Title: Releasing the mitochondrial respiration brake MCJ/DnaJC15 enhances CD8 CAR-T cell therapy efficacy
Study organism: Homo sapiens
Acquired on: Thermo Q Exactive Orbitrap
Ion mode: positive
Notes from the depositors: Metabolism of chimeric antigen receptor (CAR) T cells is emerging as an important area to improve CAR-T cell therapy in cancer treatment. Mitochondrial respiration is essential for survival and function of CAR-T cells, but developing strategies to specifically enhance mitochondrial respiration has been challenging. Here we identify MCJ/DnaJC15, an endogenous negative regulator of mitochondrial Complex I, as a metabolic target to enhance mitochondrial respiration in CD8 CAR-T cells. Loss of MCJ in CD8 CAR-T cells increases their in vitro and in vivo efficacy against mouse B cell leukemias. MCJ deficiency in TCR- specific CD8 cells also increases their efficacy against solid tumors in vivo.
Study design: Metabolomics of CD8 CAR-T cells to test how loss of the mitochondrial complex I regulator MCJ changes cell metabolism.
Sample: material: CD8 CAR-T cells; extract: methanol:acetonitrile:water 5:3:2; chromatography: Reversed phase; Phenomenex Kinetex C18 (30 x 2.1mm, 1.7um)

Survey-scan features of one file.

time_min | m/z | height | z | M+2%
0.52 | 344.228 | 9.9e5 | - | -
0.52 | 327.201 | 6.8e5 | - | -
0.52 | 246.170 | 6.4e5 | - | -
0.52 | 125.986 | 4.4e5 | - | -
0.52 | 301.141 | 4.3e5 | 1 | -
0.52 | 190.050 | 3.5e5 | 1 | -
0.52 | 151.035 | 2.9e5 | - | -
0.52 | 183.102 | 2.8e5 | - | -
0.52 | 388.254 | 1.3e6 | - | -
0.52 | 178.086 | 1.0e6 | - | -
0.52 | 377.145 | 6.8e5 | - | -
0.52 | 300.199 | 3.9e5 | - | -
0.52 | 371.227 | 3.0e5 | - | -
0.53 | 432.280 | 2.2e6 | - | -
0.53 | 263.103 | 8.1e5 | - | -
0.53 | 444.125 | 6.8e5 | - | -
0.53 | 516.301 | 5.1e5 | - | -
0.53 | 391.284 | 4.8e5 | 1 | -
0.53 | 403.232 | 3.6e5 | - | -
0.53 | 436.342 | 2.7e5 | 1 | -
0.53 | 472.275 | 2.6e5 | - | -
0.53 | 335.106 | 2.8e8 | 1 | 4
0.53 | 357.088 | 1.5e7 | 1 | -
0.53 | 520.332 | 2.9e6 | 1 | -
0.53 | 476.306 | 2.3e6 | - | -
0.53 | 435.031 | 1.9e6 | - | -
0.53 | 379.070 | 9.7e5 | 1 | -
0.53 | 560.328 | 8.7e5 | - | -
0.53 | 353.116 | 7.5e5 | - | -
0.53 | 416.228 | 5.6e5 | - | -
0.53 | 419.058 | 5.1e5 | - | -
0.53 | 868.368 | 4.9e5 | 2 | -
0.53 | 354.145 | 4.6e5 | - | -
0.53 | 215.125 | 3.8e5 | - | -
0.53 | 487.002 | 3.2e5 | - | -
0.53 | 466.028 | 2.8e5 | - | -
0.54 | 608.385 | 2.2e6 | 1 | -
0.54 | 648.380 | 1.0e6 | 1 | -
0.54 | 604.354 | 9.6e5 | 1 | -
0.54 | 412.209 | 9.0e5 | - | -
